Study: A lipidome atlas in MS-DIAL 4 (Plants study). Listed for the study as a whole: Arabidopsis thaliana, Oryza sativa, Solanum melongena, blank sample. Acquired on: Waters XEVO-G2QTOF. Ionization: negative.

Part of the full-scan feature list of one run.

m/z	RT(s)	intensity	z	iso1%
150.0638	89	4.5e2	-	-
101.9298	89	4.2e2	-	-
123.0549	89	3.0e2	-	-
116.9293	89	2.8e2	-	-
197.8066	90	3.4e2	-	-
101.9392	90	2.7e2	-	-
561.3153	90	4.2e2	-	-
199.8077	90	2.6e2	-	-
145.9263	90	4.6e2	-	-
305.9390	90	2.9e2	-	-
341.9133	90	2.5e2	-	-
365.2754	90	2.5e2	-	-
549.2818	91	5.7e2	-	-
142.8841	91	3.1e2	-	-
299.8705	91	5.2e2	-	-
256.9571	91	2.6e2	-	-
197.8106	91	3.8e2	-	-
259.8191	91	2.7e2	-	-
159.9792	91	3.7e2	-	-
187.9420	91	2.6e2	-	-
134.0318	92	3.9e2	-	-
134.8941	92	2.8e2	-	-
723.3764	92	2.7e2	-	-
279.8565	92	2.5e2	-	-
723.3914	92	5.2e2	-	-
365.2694	92	3.6e2	-	-
226.8943	92	3.2e2	-	-
199.8006	93	2.9e2	-	-
160.8381	93	2.7e2	-	-
325.1832	93	4.9e2	-	-
231.9367	93	2.7e2	-	-
174.9566	93	3.2e2	-	-
125.0361	93	2.5e2	-	-
144.8741	94	3.7e2	-	-
129.9337	94	4.7e2	-	-
297.8718	94	3.2e2	-	-
256.9506	94	3.0e2	-	-
206.9736	94	2.8e2	-	-
549.2834	95	6.4e2	-	-
116.9273	95	4.6e2	-	-
485.2888	95	2.7e2	-	-
299.8637	95	5.5e2	-	-
551.2886	95	4.1e2	-	-
215.8697	95	2.9e2	-	-
476.2783	95	4.0e2	-	-
320.7154	95	2.8e2	-	-
107.0253	95	2.7e2	-	-
513.2975	95	2.6e2	-	-
576.3006	96	5.2e2	-	-
217.8634	96	4.1e2	-	-
673.3004	96	2.6e2	-	-
115.9224	96	2.8e2	-	-
255.8183	96	6.2e2	-	-
123.0562	96	3.7e2	-	-
174.9557	96	3.1e2	-	-
110.0354	97	2.9e2	-	-
197.8094	98	4.0e2	-	-
200.8571	98	3.3e2	-	-
146.9640	98	2.6e2	-	-
564.3283	98	4.4e2	-	-
695.4665	98	3.1e2	-	-
195.8055	98	2.5e2	-	-
121.0375	98	3.2e2	-	-
263.8884	99	3.4e2	-	-
199.8556	99	2.8e2	-	-
173.9280	99	2.6e2	-	-
256.9564	99	3.2e2	-	-
178.9762	99	3.2e2	-	-
144.8761	99	4.6e2	-	-
320.7176	99	4.4e2	-	-
189.8615	99	2.6e2	-	-
127.0501	99	2.5e2	-	-
564.3321	100	5.5e2	-	-
145.9263	100	3.7e2	-	-
259.8145	100	2.7e2	-	-
322.7151	100	4.6e2	-	-
259.8193	100	2.5e2	-	-
225.7974	100	5.1e2	-	-
107.0247	101	2.8e2	-	-
341.9083	101	2.5e2	-	-
146.9416	101	3.4e2	-	-
116.9259	101	3.3e2	-	-
299.8679	101	5.4e2	-	-
315.8367	101	3.3e2	-	-
318.7207	101	2.7e2	-	-
320.7098	101	2.5e2	-	-
261.8919	102	4.8e2	-	-
476.2772	102	6.7e2	-	-
124.0521	102	3.6e2	-	-
115.9210	102	2.5e2	-	-
102.9296	102	2.8e2	-	-
231.9360	102	3.4e2	-	-
401.9272	102	3.1e2	-	-
200.8596	103	3.4e2	-	-
322.7187	103	3.0e2	-	-
320.7199	103	3.1e2	-	-
150.0657	103	2.7e2	-	-
195.8093	104	3.7e2	-	-
106.0417	104	2.6e2	-	-
341.9136	104	3.0e2	-	-
259.8177	104	3.5e2	-	-
297.8662	105	4.6e2	-	-
144.8799	105	3.3e2	-	-
142.8807	105	2.9e2	-	-
123.0568	105	5.6e2	-	-
159.9770	105	3.8e2	-	-
399.9311	105	2.5e2	-	-
110.0394	105	3.7e2	-	-
669.4407	105	3.2e2	-	-
263.8882	105	2.9e2	-	-
136.0507	106	3.6e2	-	-
145.9269	106	3.2e2	-	-
243.8956	106	3.1e2	-	-
106.0385	106	2.6e2	-	-
160.8421	106	4.0e2	-	-
144.8831	106	3.6e2	-	-
321.7651	106	3.2e2	-	-
773.4120	107	6.7e2	-	-
299.8647	107	4.8e2	-	-
134.0354	107	4.1e2	-	-
197.8084	107	4.1e2	-	-
299.8702	107	3.5e2	-	-
320.7172	107	3.1e2	-	-
357.8800	108	3.4e2	-	-
486.2866	108	6.2e2	-	-
200.8565	108	4.7e2	-	-
116.9281	108	3.9e2	-	-
322.7157	108	3.7e2	-	-
146.9401	108	2.5e2	-	-
561.3324	108	3.0e2	-	-
124.0504	109	4.0e2	-	-
159.9732	109	4.4e2	-	-
134.8961	109	3.0e2	-	-
324.7100	109	2.8e2	-	-
148.0504	109	2.5e2	-	-
159.9759	110	4.0e2	-	-
101.9370	110	3.8e2	-	-
320.7142	110	3.8e2	-	-
106.0426	110	3.3e2	-	-
146.9401	110	3.2e2	-	-
144.8807	110	2.8e2	-	-
195.8112	111	4.6e2	-	-
249.9780	111	2.6e2	-	-
136.0531	111	2.4e2	-	-
399.9234	111	3.5e2	-	-
124.0481	111	2.7e2	-	-
613.2344	112	2.6e2	-	-
297.8712	112	4.2e2	-	-
159.9768	112	4.1e2	-	-
101.9349	113	4.9e2	-	-
210.9526	113	3.7e2	-	-
693.4529	113	3.3e2	-	-
118.9253	113	3.3e2	-	-
299.8690	113	4.2e2	-	-
159.9794	113	4.1e2	-	-
195.8081	114	3.4e2	-	-
146.9396	114	2.8e2	-	-
145.9288	114	3.8e2	-	-
135.9037	114	3.1e2	-	-
145.9228	114	3.2e2	-	-
146.9685	114	2.9e2	-	-
197.8094	114	4.0e2	-	-
160.8440	114	2.7e2	-	-
485.2861	114	2.6e2	-	-
106.0396	115	3.5e2	-	-
259.8204	115	3.0e2	-	-
243.9030	115	4.1e2	-	-
146.9351	115	3.1e2	-	-
263.7699	115	2.8e2	-	-
671.4685	115	2.6e2	-	-
315.8327	115	2.6e2	-	-
206.9745	115	2.6e2	-	-
397.2613	116	5.0e2	-	-
125.0352	116	2.7e2	-	-
476.1211	116	4.7e2	-	-
297.8751	116	4.2e2	-	-
142.8839	116	3.0e2	-	-
110.0387	116	4.2e2	-	-
259.8136	116	3.0e2	-	-
399.9317	116	2.6e2	-	-
261.8937	117	4.0e2	-	-
134.0340	117	3.0e2	-	-
136.0537	117	4.9e2	-	-
322.7172	117	2.8e2	-	-
116.9272	117	4.2e2	-	-
397.2672	118	5.3e2	-	-
137.0094	118	2.7e2	-	-
320.7168	118	4.0e2	-	-
512.0930	118	3.5e2	-	-
297.8678	118	3.4e2	-	-
476.1230	119	5.8e2	-	-
514.0935	119	3.7e2	-	-
478.1198	119	2.6e2	-	-
159.9792	119	4.4e2	-	-
123.0552	119	3.0e2	-	-
259.8179	119	2.8e2	-	-
669.4537	119	2.5e2	-	-
200.8575	120	5.0e2	-	-
134.0389	120	2.7e2	-	-
271.9202	120	2.7e2	-	-
160.8426	120	2.7e2	-	-
298.9999	120	2.5e2	-	-
146.9377	120	2.8e2	-	-
865.4933	120	4.7e2	1	37
107.0255	120	2.6e2	-	-
162.8428	120	2.5e2	-	-
695.4624	121	4.3e2	-	-
134.0389	121	2.7e2	-	-
322.7168	121	3.6e2	-	-
148.0513	121	3.2e2	-	-
910.4867	122	3.7e2	-	-
261.8960	122	3.6e2	-	-
399.9323	122	3.2e2	-	-
401.9256	122	2.7e2	-	-
935.5070	122	6.1e2	-	-
106.0391	122	5.2e2	-	-
178.9789	122	3.4e2	-	-
969.4746	123	6.2e2	1	59
989.4404	123	3.3e2	-	-
872.4985	123	6.2e2	-	-
263.8927	123	3.1e2	-	-
187.9411	124	3.0e2	-	-
199.8536	124	2.5e2	-	-
261.8920	124	3.7e2	-	-
910.4745	124	2.6e2	-	-
972.4427	124	2.8e2	-	-
115.9217	124	3.0e2	-	-
970.4298	124	2.5e2	-	-
713.4174	125	5.0e2	-	-
197.8089	125	4.7e2	-	-
320.7155	125	3.4e2	-	-
671.4695	126	4.4e2	-	-
144.8819	126	3.9e2	-	-
200.8604	126	2.7e2	-	-
883.4961	126	2.5e2	-	-
867.5101	127	5.3e2	-	-
195.8160	127	3.8e2	-	-
657.2237	127	3.7e2	1	49
146.9350	127	2.7e2	-	-
678.3581	127	7.0e2	-	-
851.5267	127	2.6e2	-	-
837.5002	128	4.0e2	1	67
1175.7627	128	7.1e2	-	-
602.3463	128	4.3e2	-	-
762.2699	128	3.1e2	-	-
297.8639	128	2.7e2	-	-
724.3444	129	7.1e2	1	28
136.0489	129	6.3e2	-	-
756.3004	129	4.6e2	-	-
627.3582	129	4.4e2	-	-
883.5109	130	4.1e2	-	-
261.8879	130	3.8e2	-	-
195.8072	130	7.3e2	-	-
693.4521	130	3.4e2	-	-
474.2821	131	7.0e2	-	-
297.8698	131	5.0e2	-	-
199.8029	131	3.2e2	-	-
741.4456	132	3.2e2	-	-
671.4778	132	3.1e2	-	-
196.8793	132	2.5e2	-	-
195.8122	132	4.1e2	-	-
197.8072	132	6.0e2	-	-
669.4418	132	3.9e2	-	-
136.0523	132	4.0e2	-	-
223.8388	132	3.2e2	-	-
256.9551	133	3.2e2	-	-
221.8440	133	6.6e2	-	-
474.2926	133	3.6e2	-	-
324.7119	133	2.8e2	-	-
150.0659	133	2.7e2	-	-
124.0523	133	4.5e2	-	-
320.7123	133	3.6e2	-	-
883.4943	133	2.8e2	-	-
867.5089	133	4.7e2	-	-
159.9705	133	2.7e2	-	-
142.8811	134	4.0e2	-	-
883.5091	134	3.3e2	-	-
297.8742	134	3.0e2	-	-
400.2760	134	3.1e2	-	-
303.9370	134	2.5e2	-	-
723.4267	134	5.0e2	-	-
259.8190	134	4.3e2	-	-
116.9287	134	3.4e2	-	-
177.9077	134	2.6e2	-	-
478.1314	134	3.8e2	-	-
102.9323	134	3.5e2	-	-
695.4673	135	4.4e2	-	-
669.4523	135	3.4e2	-	-
322.7151	135	3.1e2	-	-
200.8555	135	4.2e2	-	-
399.9261	135	2.9e2	-	-
195.8114	135	4.4e2	-	-
401.9293	135	2.6e2	-	-
672.4709	136	2.9e2	-	-
144.8813	136	4.7e2	-	-
693.4611	136	2.9e2	-	-
199.8034	136	2.6e2	-	-
130.0440	136	2.5e2	-	-
297.8688	136	2.5e2	-	-
357.8835	136	2.9e2	-	-
196.8798	137	3.4e2	-	-
159.9778	137	7.2e2	-	-
101.9346	137	6.2e2	-	-
478.1381	137	6.3e2	-	-
389.2477	137	3.5e2	-	-
123.0594	137	3.4e2	-	-
884.4934	137	2.5e2	-	-
827.3845	138	7.1e2	-	-
809.3912	138	6.0e2	-	-
870.3007	138	3.2e2	-	-
769.4750	139	5.9e2	-	-
836.3089	139	4.4e2	-	-
868.5083	139	3.3e2	-	-
857.3888	139	3.0e2	-	-
798.3285	139	3.6e2	-	-
799.3536	139	3.3e2	-	-
813.4116	140	4.3e2	-	-
261.8886	140	2.5e2	-	-
753.4394	141	4.5e2	-	-
758.4717	142	3.3e2	-	-
142.8806	142	2.9e2	-	-
196.8850	142	2.8e2	-	-
671.4604	142	5.4e2	-	-
1013.5649	142	4.4e2	-	-
106.0410	142	2.6e2	-	-
123.0558	142	3.5e2	-	-
767.4496	142	3.2e2	-	-
319.7683	142	2.8e2	-	-
1029.5690	142	3.2e2	-	-
199.8055	142	2.8e2	-	-
317.8282	142	2.6e2	-	-
197.8097	143	6.2e2	-	-
195.8108	143	5.7e2	-	-
1013.5769	143	5.6e2	1	53
438.0587	143	5.1e2	-	-
423.1465	143	3.4e2	-	-
695.4687	144	4.4e2	-	-
767.4641	144	3.0e2	-	-
125.0353	144	2.8e2	-	-
102.9326	144	2.8e2	-	-
442.0588	144	2.6e2	-	-
187.9423	144	2.4e2	-	-
765.4423	144	5.9e2	-	-
396.1143	144	5.5e2	-	-
124.0523	144	4.1e2	-	-
134.8950	144	3.3e2	-	-
148.0514	144	3.2e2	-	-
136.0539	144	3.1e2	-	-
398.1135	144	2.6e2	-	-
116.9270	145	3.2e2	-	-
425.1421	145	2.8e2	-	-
159.9754	145	5.7e2	-	-
259.8172	145	4.3e2	-	-
849.5002	145	3.6e2	1	65
322.7145	145	3.5e2	-	-
137.0133	145	3.0e2	-	-
137.0089	145	3.7e2	-	-
174.9551	145	3.0e2	-	-
1014.5619	145	2.6e2	-	-
110.0353	145	2.6e2	-	-
636.3938	146	5.1e2	-	-
200.8599	146	4.5e2	-	-
177.9006	146	3.2e2	-	-
662.4115	146	5.6e2	-	-
136.0497	146	3.6e2	-	-
779.4626	147	3.3e2	-	-
669.4390	147	3.3e2	-	-
759.3876	147	4.8e2	1	57
106.0403	147	3.9e2	-	-
160.9749	147	2.6e2	-	-
150.0672	147	5.5e2	-	-
663.4134	147	3.5e2	-	-
870.4732	147	7.0e2	-	-
299.8656	147	5.2e2	-	-
671.4610	147	4.3e2	1	51
261.8933	147	3.5e2	-	-
297.8684	148	4.3e2	-	-
320.7157	148	4.2e2	-	-
134.8965	148	4.0e2	-	-
116.9249	148	4.0e2	-	-
145.9330	148	2.9e2	-	-
196.8846	149	2.6e2	-	-
885.5012	149	3.8e2	1	50
101.9316	149	3.8e2	-	-
123.0570	149	2.8e2	-	-
142.8817	150	3.4e2	-	-
669.4574	150	4.2e2	1	35
116.9277	151	3.9e2	-	-
110.0350	151	3.8e2	-	-
144.8864	151	3.6e2	-	-
843.4997	151	4.6e2	-	-
136.0499	151	3.9e2	-	-
156.9800	151	2.8e2	-	-
867.5261	151	2.6e2	-	-
746.4592	151	3.7e2	-	-
226.8988	151	2.8e2	-	-
200.8581	152	5.3e2	-	-
696.4705	152	3.5e2	-	-
187.9421	152	2.6e2	-	-
102.9336	152	2.5e2	-	-
